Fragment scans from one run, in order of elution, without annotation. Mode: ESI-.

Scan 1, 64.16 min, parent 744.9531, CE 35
681.069 100
508.342 41
507.366 40
700.953 7
509.494 6
699.548 4
464.974 4
726.581 4
724.993 3
279.238 3

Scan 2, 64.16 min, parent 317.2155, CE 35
299.347 100
270.858 4
273.080 3

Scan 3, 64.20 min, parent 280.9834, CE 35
265.085 100
263.063 66
237.040 60
233.076 8
236.134 6
137.076 5
221.074 4
234.863 4
251.265 3
209.200 3
96.974 3
261.071 3

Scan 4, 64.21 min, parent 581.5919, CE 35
331.027 100
563.772 96
535.547 81
564.390 74
485.206 72
518.727 55
561.342 51
544.642 51
534.473 48
280.923 47
250.917 45
562.832 41
219.073 40
293.060 40
553.128 35
319.094 35
509.962 34
547.056 33
545.559 30
302.243 28
517.652 24
341.079 22
536.491 21
406.063 21
268.895 20
372.303 19
537.920 18
355.339 17

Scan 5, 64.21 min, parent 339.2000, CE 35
321.185 100
183.095 68
197.071 67
295.135 66
183.907 17
296.190 14
198.225 13
323.230 9
281.182 8
241.217 8
271.201 7
239.170 7
277.253 6
209.130 5
291.177 5
226.035 4
302.742 4
259.252 4
311.199 4

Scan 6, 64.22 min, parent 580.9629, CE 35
534.223 100
537.556 87
562.232 81
393.353 75
560.936 50
483.300 47
540.945 40
535.245 38
518.405 36
353.229 35
356.278 34
231.058 32
381.168 32
571.368 29
544.353 24
480.137 23
367.332 22
505.321 21
211.059 21
514.465 20
412.139 19
501.299 18
542.304 17
558.371 15
368.091 13
259.159 13
523.519 12
308.172 11

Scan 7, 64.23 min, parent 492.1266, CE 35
456.340 100
445.359 91
446.450 52
454.094 45
474.130 11
455.704 10
447.686 9
461.766 9
471.557 6
448.423 5

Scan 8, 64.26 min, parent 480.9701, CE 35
463.523 100
331.058 93
168.987 65
462.326 48
420.287 47
423.357 38
230.977 37
390.323 32
385.286 30
330.330 29
281.082 27
433.368 25
444.930 18
329.072 18
347.835 17
408.964 17
444.068 16
182.112 15
457.265 14
464.666 14
264.301 13
389.349 13
388.274 12
153.115 11
311.096 11
381.215 11
365.382 10
253.219 10

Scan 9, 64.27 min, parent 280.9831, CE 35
265.093 100
263.163 70
237.120 46
250.980 8
96.935 5
235.110 4
197.122 4
209.054 3

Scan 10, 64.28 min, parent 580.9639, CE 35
572.189 100
281.028 79
449.541 75
484.430 72
491.139 72
563.104 41
407.692 41
534.361 41
521.492 40
431.130 36
339.082 34
562.444 34
337.292 33
282.309 31
375.378 31
536.312 30
517.952 28
545.082 23
411.667 22
219.007 22
519.593 22
571.481 21
550.797 21
538.319 20
331.391 20
381.346 17
544.180 16
404.976 16

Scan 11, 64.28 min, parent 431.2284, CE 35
261.207 100
187.176 73
281.055 43
385.155 36
413.204 32
371.176 16
414.162 11
169.008 8
231.143 7
333.979 7
283.182 6
269.161 6
366.804 6
385.759 5
153.033 5
373.449 5
370.092 4
345.977 4
199.039 4
389.040 4
125.100 4
183.237 3
362.142 3
185.107 3
369.446 3

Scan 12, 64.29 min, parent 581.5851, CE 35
537.287 100
560.866 88
534.672 75
331.031 54
485.224 46
281.143 44
564.333 42
563.623 40
513.080 39
535.470 35
464.119 34
521.378 34
353.239 33
423.105 30
483.378 28
485.943 27
501.747 24
388.873 19
444.750 18
491.269 17
437.113 15
169.886 15
506.960 13
493.595 13
541.230 13
518.330 12
326.832 12
431.200 12

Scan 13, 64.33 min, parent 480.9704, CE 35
331.019 100
434.331 51
281.130 41
462.498 34
231.136 34
392.052 30
418.113 23
169.119 23
137.043 22
419.010 22
419.677 21
303.353 21
424.385 20
412.194 17
269.121 17
412.982 17
421.357 16
351.292 15
423.010 14
197.116 14
359.434 13
245.205 13
291.238 11
471.539 11
193.105 11
334.015 9
461.309 8
165.012 7

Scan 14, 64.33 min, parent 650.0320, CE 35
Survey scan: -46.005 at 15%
604.003 100
587.298 22
582.153 21
367.256 12
470.157 11
411.157 10
632.135 9
631.301 9
569.258 9
461.495 8
499.151 6
352.372 6
395.257 5
620.831 4
419.304 4
298.032 4
591.455 4
622.340 3
273.199 3

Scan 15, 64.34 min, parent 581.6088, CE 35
535.381 100
564.504 81
331.057 68
523.332 61
563.652 51
514.289 48
281.181 39
558.173 36
520.146 30
318.968 30
359.166 26
513.009 26
554.208 25
381.156 24
289.064 24
343.152 23
478.392 21
538.413 20
400.381 20
560.801 19
367.437 18
257.055 18
536.099 17
543.213 17
354.358 17
433.861 16
299.131 14
201.905 13

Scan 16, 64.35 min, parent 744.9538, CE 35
681.027 100
508.408 59
507.353 35
280.255 12
279.326 11
699.827 10
700.826 9
721.207 6
698.540 6
509.464 5
414.182 5
416.241 5
278.343 5
267.010 4
726.526 4
255.173 4
672.618 3
663.268 3
386.269 3
601.938 3

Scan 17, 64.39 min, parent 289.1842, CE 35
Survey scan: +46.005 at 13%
271.229 100

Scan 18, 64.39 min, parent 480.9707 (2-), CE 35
168.980 100
463.139 98
281.074 91
331.060 65
445.175 63
359.204 47
219.157 42
245.148 38
443.472 35
458.165 33
435.413 33
363.125 27
406.778 25
434.384 24
274.972 20
450.975 20
384.480 20
394.866 20
442.334 19
322.369 19
253.386 17
447.224 17
463.979 16
436.392 16
423.349 15
416.654 15
328.389 14
397.225 14

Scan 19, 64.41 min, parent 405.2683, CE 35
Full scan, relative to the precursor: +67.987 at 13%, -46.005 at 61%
359.315 100
387.408 35
341.331 31
361.059 26
385.096 17
377.023 11
386.360 11
204.871 9
317.130 6
375.399 6
363.156 5
337.160 5
357.977 5
365.277 4
325.292 3
289.338 3
370.021 3

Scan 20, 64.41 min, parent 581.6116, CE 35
523.186 100
563.313 93
485.123 85
535.183 73
536.845 70
331.185 48
313.046 34
517.368 30
529.957 26
447.350 26
467.345 25
430.354 23
471.283 22
281.151 21
495.324 19
518.958 18
546.292 18
493.170 18
380.918 17
431.128 17
561.326 15
545.149 15
529.141 15
497.204 14
359.154 13
434.941 13
230.878 13
535.917 13

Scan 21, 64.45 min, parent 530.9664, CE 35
331.014 100
484.401 79
495.222 68
281.038 60
469.760 47
512.564 43
513.215 42
457.083 40
392.890 35
485.564 34
417.321 34
521.959 30
494.207 29
446.939 26
468.734 26
474.924 22
496.844 21
503.265 21
347.142 21
486.813 19
381.123 19
373.223 17
462.831 17
507.709 17
443.285 16
328.939 15
353.035 14
429.468 13

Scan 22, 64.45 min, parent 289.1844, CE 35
271.185 100

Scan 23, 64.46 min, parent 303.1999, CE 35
285.188 100
287.193 4
259.039 3

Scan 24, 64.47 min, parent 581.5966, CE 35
563.079 100
535.029 73
560.906 65
331.007 54
543.202 54
501.487 36
281.116 28
537.143 27
339.254 24
380.950 23
507.011 22
413.429 21
471.169 20
545.788 19
564.000 18
180.879 18
221.782 14
353.407 13
485.247 13
571.640 12
475.177 10
520.254 10
219.049 10
470.169 10
478.385 10
565.553 9
484.320 9
527.237 9

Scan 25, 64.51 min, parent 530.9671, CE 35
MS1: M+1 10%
513.171 100
281.038 85
434.323 73
485.241 67
487.427 54
515.422 53
510.821 52
331.281 50
484.268 39
460.479 36
512.168 33
501.076 30
393.344 27
220.114 26
491.218 24
434.992 20
472.349 19
415.181 19
242.004 17
482.796 16
152.978 15
368.130 15
432.306 15
278.274 15
286.761 14
172.859 14
479.336 14
494.469 13

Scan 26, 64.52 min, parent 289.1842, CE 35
271.170 100
273.202 4

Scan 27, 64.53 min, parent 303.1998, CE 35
285.263 100
287.314 4

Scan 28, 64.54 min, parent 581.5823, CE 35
563.266 100
535.382 77
505.537 72
501.672 46
359.342 42
281.000 42
331.093 38
564.323 38
514.019 38
538.526 37
319.063 34
536.357 33
423.115 32
449.477 32
523.441 32
545.381 31
552.227 30
463.092 25
333.272 22
445.523 20
561.239 18
559.285 18
476.101 17
457.378 16
498.148 15
541.104 15
322.994 15
572.191 12

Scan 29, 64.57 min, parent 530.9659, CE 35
485.356 100
484.346 73
331.177 58
513.150 57
359.959 54
417.378 51
494.485 50
381.004 46
281.152 45
490.939 41
495.427 30
286.167 30
387.175 26
269.159 24
466.401 23
431.978 21
457.696 20
328.334 20
492.413 20
499.004 16
289.121 14
402.289 14
439.818 13
511.199 13
486.295 13
512.187 12
183.226 10
300.141 9

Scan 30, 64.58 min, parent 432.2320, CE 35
187.106 100
261.120 95
262.055 54
188.101 49
125.087 12
388.184 12
414.022 12
386.165 8
415.441 7
169.864 5
372.422 4
243.293 3
396.395 3
352.899 3

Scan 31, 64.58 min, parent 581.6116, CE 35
563.453 100
524.247 52
330.915 38
536.766 37
535.560 30
496.311 29
534.672 23
458.198 22
487.161 20
573.237 20
269.253 20
281.133 20
482.355 18
560.836 17
394.975 16
498.383 15
450.128 15
497.184 14
467.278 9
493.535 8
478.082 8
521.746 8
553.713 8
359.177 7
485.437 7
495.212 7
517.196 7
520.742 6

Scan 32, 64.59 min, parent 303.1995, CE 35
285.229 100
241.222 3

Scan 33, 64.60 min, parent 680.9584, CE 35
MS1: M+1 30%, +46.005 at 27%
634.373 100
662.308 50
636.994 47
612.687 42
596.699 42
650.794 36
370.216 34
533.346 28
593.452 22
595.538 21
513.171 18
453.279 16
643.371 16
281.216 16
565.053 15
663.045 15
638.143 14
388.355 12
333.013 12
269.128 12
331.187 12
611.945 12
419.228 12
664.277 11
601.533 11
277.288 10
635.277 10
598.851 9

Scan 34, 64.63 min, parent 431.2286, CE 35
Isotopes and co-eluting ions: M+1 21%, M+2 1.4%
261.219 100
187.183 77
125.099 9
413.039 7
168.964 7
281.120 6
386.875 4
385.207 4

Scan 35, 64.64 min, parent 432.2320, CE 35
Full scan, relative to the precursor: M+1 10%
261.158 100
187.129 92
262.185 51
188.203 33
414.004 14
386.125 9
387.963 8
225.219 7
404.154 7
388.921 6
169.072 5
371.092 4
363.953 4

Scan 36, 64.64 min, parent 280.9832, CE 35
265.031 100
262.975 71
237.006 44
253.315 10
235.102 7
193.159 7
171.218 6
245.303 6
197.092 5
243.021 4
185.082 4

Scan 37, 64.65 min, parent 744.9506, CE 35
681.059 100
508.370 85
507.256 44
509.397 13
698.956 11
254.219 8
279.245 7
697.924 7
661.640 7
486.374 7
725.044 6
434.705 6
277.303 5
726.646 5
354.938 4
412.102 4
505.367 4
701.462 4
278.296 3

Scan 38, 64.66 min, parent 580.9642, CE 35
563.339 100
521.439 49
536.449 40
319.166 38
512.859 34
562.291 33
485.166 31
484.290 31
381.087 29
391.107 21
339.054 17
558.299 16
545.249 14
293.099 14
449.181 13
493.520 12
548.251 12
221.880 11
240.140 11
406.797 10
438.897 10
501.539 10
444.770 9
533.696 9
557.290 9
561.150 9
409.280 8
269.020 7

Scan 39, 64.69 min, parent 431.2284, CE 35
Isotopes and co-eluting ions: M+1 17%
261.226 100
187.172 98
125.073 9
169.105 8
412.947 8
385.122 7
281.150 6

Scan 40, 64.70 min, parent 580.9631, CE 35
535.229 100
537.203 94
513.078 83
331.250 77
393.253 76
484.242 64
475.250 60
544.792 44
482.205 42
563.506 34
381.023 32
221.887 31
280.719 30
459.203 29
501.610 29
523.345 28
309.233 28
534.057 27
292.216 27
406.014 25
284.191 24
543.352 21
267.248 19
551.572 16
471.030 15
168.919 15
343.991 15
562.669 15

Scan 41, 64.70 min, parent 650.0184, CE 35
604.268 100
569.366 60
574.405 42
459.415 31
556.648 30
631.970 29
479.469 19
570.822 19
505.236 19
590.065 18
629.574 17
612.190 13
561.186 11
504.191 9
524.279 9
606.557 8
258.943 8
264.132 8
543.147 7
300.028 5

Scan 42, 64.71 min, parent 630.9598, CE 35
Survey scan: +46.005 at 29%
607.349 100
595.079 34
325.097 32
587.397 31
429.169 29
443.442 29
586.389 28
380.971 27
556.610 27
476.287 24
571.230 22
545.038 22
283.192 17
433.525 17
551.266 15
612.215 12
357.036 11
415.997 11
367.076 11
612.846 11
471.445 10
610.453 10
502.811 9
350.384 8
368.726 7
604.036 7
562.950 7
542.987 7

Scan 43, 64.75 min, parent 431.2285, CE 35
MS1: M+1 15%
187.155 100
261.145 96
125.110 23
387.074 15
281.016 15
169.122 10
413.021 9
243.089 7
385.262 6
413.730 6
281.904 5
373.318 5
371.396 3
404.361 3

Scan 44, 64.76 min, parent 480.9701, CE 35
330.986 100
281.112 90
434.916 42
244.945 29
463.104 28
444.293 23
269.057 23
374.962 20
168.914 19
166.865 17
436.366 14
215.117 13
225.921 12
412.365 11
383.192 10
278.953 9
394.994 9
393.370 9
414.063 8
415.315 8
407.064 8
306.934 7
467.206 7
413.453 7
218.976 7
230.998 7
381.954 6
441.286 5

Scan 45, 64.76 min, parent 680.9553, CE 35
663.296 100
634.439 72
662.270 47
586.187 43
331.109 38
600.458 38
612.313 36
508.743 21
620.773 19
511.503 19
636.149 19
369.705 19
476.538 18
616.580 16
381.054 16
523.334 16
544.294 15
644.125 15
609.682 14
650.017 14
486.545 14
369.075 13
635.297 12
541.111 11
584.140 11
219.049 10
660.874 9
430.137 8

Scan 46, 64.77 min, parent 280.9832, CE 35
265.149 100
263.045 57
237.126 42
235.221 14
208.985 10
264.060 5
146.011 3

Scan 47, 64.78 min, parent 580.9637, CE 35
562.483 100
563.415 90
465.155 47
543.050 46
381.076 38
463.157 38
558.628 34
542.362 33
522.781 29
280.936 28
478.235 28
330.852 24
537.463 22
534.958 19
319.030 19
531.497 19
572.396 17
509.566 16
485.593 14
536.485 14
168.898 14
359.398 13
478.971 13
516.933 12
550.268 11
444.935 11
469.351 11
453.414 11

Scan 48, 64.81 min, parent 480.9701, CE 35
331.103 100
437.182 58
462.399 52
444.945 50
245.086 34
339.352 29
463.247 24
406.326 23
280.970 21
259.097 20
168.977 20
405.160 19
421.957 18
421.125 14
351.219 12
380.205 12
447.330 11
431.270 11
453.357 11
332.923 10
389.158 10
436.486 9
418.488 9
396.257 9
227.010 8
273.184 8
219.157 7
264.121 7

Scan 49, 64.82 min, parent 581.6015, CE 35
564.448 100
563.332 84
280.868 48
501.309 42
534.752 40
411.474 33
330.825 33
560.686 30
351.395 28
505.546 27
561.951 25
543.243 24
449.179 21
304.103 21
451.152 20
545.057 20
535.400 20
507.408 19
461.797 18
489.339 18
185.137 17
473.465 14
519.243 13
205.089 13
409.125 11
438.206 11
430.845 9
421.325 9

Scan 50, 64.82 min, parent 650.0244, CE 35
604.344 100
552.919 45
602.540 38
569.344 24
339.394 23
617.198 20
502.134 12
590.474 12
588.071 11
280.927 11
565.492 10
435.130 9
605.541 8
631.778 8
559.309 8
644.581 7
297.119 7
630.224 5
610.063 5
546.323 4

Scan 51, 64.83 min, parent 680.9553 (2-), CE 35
634.532 100
623.035 85
331.021 76
637.549 70
652.789 67
550.457 61
662.602 60
589.253 37
661.048 37
281.207 33
626.514 28
599.781 25
319.025 22
522.057 22
380.982 22
219.015 19
663.240 16
635.315 15
607.117 15
304.943 11

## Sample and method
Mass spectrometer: LTQ-FT (Thermo Fisher Scientific)
This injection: blank or medium control
Project: LC-MS analysis of parsley
